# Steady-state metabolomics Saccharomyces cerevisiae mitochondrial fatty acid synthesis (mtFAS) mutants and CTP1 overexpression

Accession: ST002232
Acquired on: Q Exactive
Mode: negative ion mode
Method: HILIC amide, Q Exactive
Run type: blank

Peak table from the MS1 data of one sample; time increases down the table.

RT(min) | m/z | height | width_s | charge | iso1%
6.08 | 140.047 | 5.9e5 | 2 | - | -
6.08 | 116.026 | 3.4e6 | 1 | - | -
6.08 | 163.063 | 3.2e6 | 1 | - | -
6.08 | 91.030 | 3.1e6 | 11 | 1 | 5
6.08 | 120.021 | 2.8e6 | 1 | - | -
6.08 | 159.031 | 2.6e6 | 1 | - | -
6.08 | 146.036 | 2.6e6 | 1 | - | -
6.08 | 95.025 | 2.2e6 | 9 | - | -
6.08 | 158.047 | 2.2e6 | 1 | - | -
6.08 | 143.037 | 2.1e6 | 1 | - | -
6.08 | 117.021 | 2.1e6 | 1 | - | -
6.08 | 147.032 | 2.1e6 | 1 | - | -
6.08 | 108.021 | 1.8e6 | 1 | - | -
6.08 | 191.058 | 1.8e6 | 1 | - | -
6.08 | 173.047 | 1.7e6 | 2 | - | -
6.08 | 155.037 | 1.7e6 | 1 | - | -
6.08 | 135.032 | 1.7e6 | 1 | - | -
6.08 | 161.047 | 1.6e6 | 1 | - | -
6.08 | 99.020 | 1.5e6 | 2 | - | -
6.08 | 82.030 | 1.4e6 | 1 | - | -
6.08 | 111.020 | 1.4e6 | 9 | - | -
6.08 | 118.005 | 1.3e6 | 1 | - | -
6.08 | 102.010 | 1.3e6 | 2 | - | -
6.08 | 96.960 | 1.3e6 | 20 | - | -
6.08 | 132.021 | 1.3e6 | 1 | - | -
6.08 | 238.085 | 1.2e6 | 1 | - | -
6.08 | 94.005 | 1.2e6 | 1 | - | -
6.08 | 124.016 | 1.1e6 | 1 | - | -
6.08 | 121.041 | 1.1e6 | 1 | - | -
6.08 | 170.047 | 1.1e6 | 1 | - | -
6.08 | 151.052 | 1.0e6 | 1 | - | -
6.08 | 97.005 | 1.0e6 | 1 | - | -
6.08 | 121.028 | 9.1e5 | 2 | - | -
6.08 | 119.037 | 8.8e5 | 7 | - | -
6.08 | 135.020 | 7.7e5 | 8 | - | -
6.08 | 133.016 | 7.5e5 | 1 | - | -
6.08 | 80.002 | 7.2e5 | 2 | - | -
6.08 | 177.042 | 7.1e5 | 8 | - | -
6.08 | 146.047 | 6.9e5 | 1 | - | -
6.08 | 101.000 | 6.2e5 | 1 | - | -
6.08 | 158.055 | 6.0e5 | 2 | - | -
6.08 | 139.007 | 6.0e5 | 12 | - | -
6.08 | 175.026 | 5.9e5 | 5 | - | -
6.09 | 410.205 | 2.7e6 | 2 | - | -
6.09 | 179.934 | 9.8e5 | 7 | - | -
6.11 | 116.935 | 2.8e6 | 1 | - | -
6.11 | 135.945 | 2.2e6 | 1 | - | -
6.11 | 82.041 | 1.7e6 | 2 | - | -
6.11 | 148.063 | 1.2e6 | 12 | - | -
6.11 | 94.041 | 7.3e5 | 5 | - | -
6.11 | 164.083 | 6.0e5 | 7 | - | -
6.11 | 213.090 | 3.4e6 | 8 | 1 | 13
6.11 | 159.068 | 3.3e6 | 5 | - | -
6.11 | 186.079 | 3.1e6 | 9 | 1 | 17
6.11 | 223.928 | 3.0e6 | 6 | - | -
6.11 | 158.047 | 2.4e6 | 3 | 1 | 9
6.11 | 155.037 | 2.3e6 | 3 | - | -
6.11 | 89.015 | 2.3e6 | 3 | - | -
6.11 | 225.090 | 2.2e6 | 5 | - | -
6.11 | 184.063 | 2.0e6 | 8 | 1 | 9
6.11 | 144.057 | 1.8e6 | 9 | - | -
6.11 | 175.063 | 1.6e6 | 11 | - | -
6.11 | 119.025 | 1.6e6 | 9 | - | -
6.11 | 210.079 | 1.6e6 | 9 | - | -
6.11 | 252.100 | 1.6e6 | 4 | 1 | 13
6.11 | 237.090 | 1.5e6 | 12 | 1 | 16
6.11 | 211.074 | 1.4e6 | 4 | - | -
6.11 | 196.063 | 1.4e6 | 9 | - | -
6.11 | 169.052 | 1.2e6 | 5 | - | -
6.11 | 146.073 | 1.1e6 | 9 | - | -
6.11 | 127.932 | 1.0e6 | 2 | - | -
6.11 | 185.083 | 1.0e6 | 11 | - | -
6.11 | 183.068 | 9.9e5 | 9 | - | -
6.11 | 158.036 | 9.6e5 | 6 | - | -
6.11 | 187.074 | 9.2e5 | 8 | - | -
6.11 | 156.057 | 8.9e5 | 9 | - | -
6.11 | 200.058 | 8.9e5 | 12 | - | -
6.11 | 178.099 | 8.6e5 | 7 | - | -
6.11 | 160.063 | 8.3e5 | 13 | - | -
6.11 | 199.074 | 8.1e5 | 9 | - | -
6.11 | 190.074 | 7.8e5 | 11 | - | -
6.11 | 134.060 | 7.6e5 | 7 | - | -
6.11 | 137.941 | 7.4e5 | 2 | - | -
6.11 | 264.100 | 6.8e5 | 5 | - | -
6.12 | 108.021 | 3.1e6 | 2 | - | -
6.12 | 143.037 | 2.7e6 | 4 | - | -
6.12 | 99.020 | 2.0e6 | 5 | - | -
6.12 | 182.047 | 1.9e6 | 3 | - | -
6.12 | 150.031 | 1.9e6 | 7 | - | -
6.12 | 124.015 | 1.8e6 | 2 | - | -
6.12 | 132.021 | 1.7e6 | 3 | - | -
6.12 | 121.028 | 1.7e6 | 2 | - | -
6.12 | 118.005 | 1.6e6 | 2 | - | -
6.12 | 170.047 | 1.5e6 | 3 | - | -
6.12 | 238.085 | 1.3e6 | 3 | - | -
6.12 | 188.058 | 1.1e6 | 9 | - | -
6.12 | 101.000 | 1.0e6 | 2 | - | -
6.12 | 133.016 | 1.0e6 | 1 | - | -
6.12 | 144.044 | 9.8e5 | 1 | - | -
6.12 | 103.018 | 8.8e5 | 2 | - | -
